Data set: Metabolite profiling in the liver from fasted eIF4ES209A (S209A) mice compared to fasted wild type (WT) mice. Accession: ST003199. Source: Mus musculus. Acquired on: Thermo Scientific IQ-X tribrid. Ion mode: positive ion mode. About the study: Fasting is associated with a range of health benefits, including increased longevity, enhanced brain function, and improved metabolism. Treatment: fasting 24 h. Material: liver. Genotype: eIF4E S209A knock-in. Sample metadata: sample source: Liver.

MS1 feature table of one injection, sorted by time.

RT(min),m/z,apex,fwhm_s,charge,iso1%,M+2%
7.29,233.084,1.6e5,6,-,-,-
7.29,148.060,1.5e5,9,-,-,-
7.29,203.103,1.2e5,9,-,-,-
7.29,287.037,9.9e4,6,-,-,-
7.29,677.341,8.4e4,11,-,-,-
7.29,234.053,8.0e4,8,-,-,-
7.29,97.028,7.8e4,6,-,-,-
7.29,203.053,5.5e4,6,-,-,-
7.29,85.028,4.9e4,12,-,-,-
7.32,401.215,2.5e5,9,-,-,-
7.32,112.087,2.1e5,15,-,-,-
7.32,130.050,1.7e5,8,-,-,-
7.32,374.158,1.6e5,6,-,-,-
7.32,812.607,1.5e5,9,-,-,-
7.32,246.091,1.5e5,9,-,-,-
7.32,312.193,1.1e5,11,-,-,-
7.32,798.201,1.1e5,9,-,-,-
7.32,292.018,9.4e4,18,-,-,-
7.32,810.132,9.4e4,6,-,-,-
7.32,115.123,6.8e4,17,-,-,-
7.32,198.209,6.6e4,12,-,-,-
7.32,813.007,5.6e4,11,-,-,-
7.32,109.076,5.5e4,18,-,-,-
7.32,137.046,4.8e4,12,-,-,-
7.32,117.102,4.1e4,40,-,-,-
7.32,98.071,4.0e4,15,-,-,-
7.32,82.053,2.8e4,39,-,-,-
7.34,517.163,3.4e5,8,1,17,-
7.34,314.136,2.2e5,6,-,-,-
7.34,812.808,2.2e5,9,-,-,-
7.34,229.129,2.0e5,6,-,-,-
7.34,127.032,2.0e5,6,-,-,-
7.34,215.070,1.7e5,8,-,-,-
7.34,245.083,1.6e5,14,-,-,-
7.34,355.111,1.6e5,6,-,-,-
7.34,377.123,1.5e5,6,-,-,-
7.34,271.167,1.5e5,11,-,-,-
7.34,798.599,1.4e5,6,-,-,-
7.34,268.052,1.4e5,6,-,-,-
7.34,227.114,1.4e5,6,-,-,-
7.34,798.399,1.3e5,8,-,-,-
7.34,204.123,1.2e5,9,-,-,-
7.34,272.080,1.2e5,8,-,-,-
7.34,677.173,1.1e5,12,-,-,-
7.34,521.106,1.1e5,8,-,-,-
7.34,370.247,1.1e5,18,-,-,-
7.34,812.407,1.1e5,12,-,-,-
7.34,261.056,1.1e5,11,-,-,-
7.34,154.134,1.0e5,8,-,-,-
7.34,812.205,9.7e4,5,-,-,-
7.34,481.167,9.7e4,6,-,-,-
7.34,968.472,9.4e4,6,-,-,-
7.34,329.220,8.7e4,8,-,-,-
7.34,176.092,8.4e4,15,-,-,-
7.34,259.087,8.1e4,6,-,-,-
7.34,184.090,7.0e4,8,-,-,-
7.34,665.335,6.5e4,15,-,-,-
7.34,155.154,5.9e4,9,-,-,-
7.34,213.094,5.4e4,11,-,-,-
7.34,127.050,5.4e4,11,-,-,-
7.39,132.067,1.8e5,12,-,-,-
7.39,970.588,8.4e4,25,-,-,-
7.39,72.056,3.3e4,8,-,-,-
7.42,132.090,1.3e5,8,-,-,-
7.42,132.477,7.3e4,11,-,-,-
7.42,131.679,7.1e4,11,-,-,-
7.42,87.055,6.8e4,12,-,-,-
7.42,875.131,4.9e4,12,-,-,-
7.42,87.079,3.8e4,9,-,-,-
7.45,114.066,3.2e5,12,-,-,-
7.45,176.128,2.0e5,9,-,-,-
7.45,296.066,1.7e5,8,-,-,-
7.45,469.198,1.2e5,11,-,-,-
7.45,284.107,1.1e5,6,-,-,-
7.45,115.050,8.7e4,15,-,-,-
7.45,226.084,5.5e4,11,-,-,-
7.45,279.159,3.7e4,23,-,-,-
7.47,970.477,1.8e5,6,-,-,-
7.47,184.073,1.2e5,11,-,-,-
7.47,220.082,1.2e5,11,-,-,-
7.47,258.140,7.8e4,11,-,-,-
7.47,873.630,7.6e4,8,-,-,-
7.47,873.229,7.4e4,11,-,-,-
7.47,259.204,6.9e4,11,-,-,-
7.47,875.434,6.6e4,9,-,-,-
7.47,257.023,5.8e4,11,-,-,-
7.47,545.178,4.9e4,8,-,-,-
7.47,336.087,4.8e4,11,-,-,-
7.50,144.065,1.4e5,11,-,-,-
7.50,106.086,1.3e5,11,-,-,-
7.50,930.063,1.1e5,16,-,-,-
7.50,970.366,9.3e4,27,3,98,-
7.50,367.066,7.1e4,11,-,-,-
7.50,270.110,5.3e4,11,-,-,-
7.50,400.245,3.5e4,11,-,-,-
7.52,83.060,2.0e5,9,-,-,-
7.52,92.016,1.9e5,8,-,-,-
7.52,929.863,1.8e5,13,-,-,-
7.52,397.095,1.6e5,6,-,-,-
7.52,929.462,1.5e5,12,-,-,-
7.52,158.081,1.1e5,11,-,-,-
7.52,157.074,1.0e5,12,-,-,-
7.52,160.060,8.6e4,6,-,-,-
7.52,266.123,7.1e4,6,-,-,-
7.52,168.066,6.2e4,6,-,-,-
7.52,139.110,6.1e4,9,-,-,-
7.52,194.118,4.2e4,11,-,-,-
7.55,349.118,3.6e5,8,1,16,-
7.55,210.089,2.2e5,7,-,-,-
7.55,310.057,2.2e5,9,-,-,-
7.55,252.054,2.1e5,8,-,-,-
7.55,117.066,1.8e5,7,-,-,-
7.55,862.209,1.6e5,6,-,-,-
7.55,774.720,1.5e5,8,3,113,-
7.55,774.886,1.5e5,15,2,59,-
7.55,72.018,1.2e5,9,-,-,-
7.55,953.199,1.1e5,6,-,-,-
7.55,202.071,1.1e5,7,-,-,-
7.55,159.076,1.1e5,6,-,-,-
7.55,153.033,1.1e5,6,-,-,-
7.55,72.019,9.7e4,8,-,-,-
7.55,246.097,9.4e4,6,-,-,-
7.55,190.119,9.2e4,6,-,-,-
7.55,774.552,5.9e4,18,-,-,-
7.55,228.087,5.5e4,6,-,-,-
7.55,326.031,4.8e4,6,-,-,-
7.55,365.208,4.4e4,7,-,-,-
7.55,74.014,4.2e4,7,-,-,-
7.57,275.124,1.7e5,7,-,-,-
7.57,88.039,8.8e4,9,-,-,-
7.57,378.116,6.8e4,9,-,-,-
7.57,131.081,4.5e4,10,-,-,-
7.57,105.074,3.2e4,8,-,-,-
7.60,130.057,3.3e5,10,-,-,-
7.60,982.199,2.2e5,7,-,-,-
7.60,217.130,1.9e5,9,-,-,-
7.60,130.041,8.1e4,7,-,-,-
7.62,929.662,2.3e5,15,-,-,-
7.62,177.123,1.8e5,25,-,-,-
7.62,247.094,1.3e5,18,-,-,-
7.62,920.455,6.3e4,12,-,-,-
7.62,305.047,5.6e4,10,-,-,-
7.62,77.238,4.5e4,6,-,-,-
7.62,266.089,4.3e4,13,-,-,-
7.62,129.661,4.0e4,10,-,-,-
7.65,595.159,2.6e5,7,-,-,-
7.65,131.047,2.4e5,12,-,-,-
7.65,87.017,2.1e5,10,-,-,-
7.65,326.108,2.1e5,10,-,-,-
7.65,87.018,2.1e5,10,-,-,-
7.65,340.161,1.7e5,12,-,-,-
7.65,370.053,1.4e5,12,-,-,-
7.65,290.087,1.3e5,10,-,-,-
7.65,77.237,4.8e4,9,-,-,-
7.65,137.059,3.5e4,10,-,-,-
7.65,130.441,3.2e4,12,-,-,-
7.65,87.268,3.0e4,6,-,-,-
7.67,358.165,8.4e4,19,-,-,-
7.67,87.055,7.8e4,12,-,-,-
7.69,162.022,1.5e5,12,-,-,-
7.69,319.150,8.8e4,7,-,-,-
7.69,197.106,8.4e4,6,-,-,-
7.69,147.546,6.7e4,12,-,-,-
7.69,146.609,6.3e4,12,-,-,-
7.72,345.079,3.2e5,12,-,-,-
7.72,330.073,2.9e5,10,-,-,-
7.72,77.022,2.4e5,10,-,-,-
7.72,233.059,2.3e5,10,-,-,-
7.72,77.023,2.0e5,10,-,-,-
7.72,289.049,6.2e4,9,-,-,-
7.72,159.076,5.8e4,10,-,-,-
7.72,181.045,5.1e4,6,-,-,-
7.72,216.063,4.9e4,10,-,-,-
7.72,245.059,4.6e4,9,-,-,-
7.74,367.151,1.5e5,10,-,-,-
7.77,73.790,3.3e5,6,-,-,-
7.77,360.142,1.6e5,7,-,-,-
7.77,613.160,7.4e4,9,-,-,-
7.77,290.135,5.1e4,20,-,-,-
7.77,186.087,5.0e4,6,-,-,-
7.77,356.077,4.1e4,9,-,-,-
7.77,98.071,3.6e4,32,-,-,-
7.79,542.069,3.8e5,7,1,21,-
7.79,971.200,3.1e5,6,1,34,-
7.79,337.080,3.0e5,7,-,-,-
7.79,519.179,2.5e5,9,-,-,-
7.79,175.108,2.3e5,7,-,-,-
7.79,172.061,2.2e5,7,-,-,-
7.79,428.037,2.2e5,7,-,-,-
7.79,173.092,1.7e5,7,-,-,-
7.79,174.087,1.5e5,7,-,-,-
7.79,686.098,1.5e5,9,-,-,-
7.79,73.902,1.4e5,7,-,-,-
7.79,166.028,1.4e5,7,-,-,-
7.79,73.903,1.1e5,7,-,-,-
7.79,246.181,1.1e5,9,-,-,-
7.79,166.032,1.1e5,7,-,-,-
7.79,336.166,1.0e5,9,-,-,-
7.79,308.118,9.9e4,9,-,-,-
7.79,249.145,9.7e4,7,-,-,-
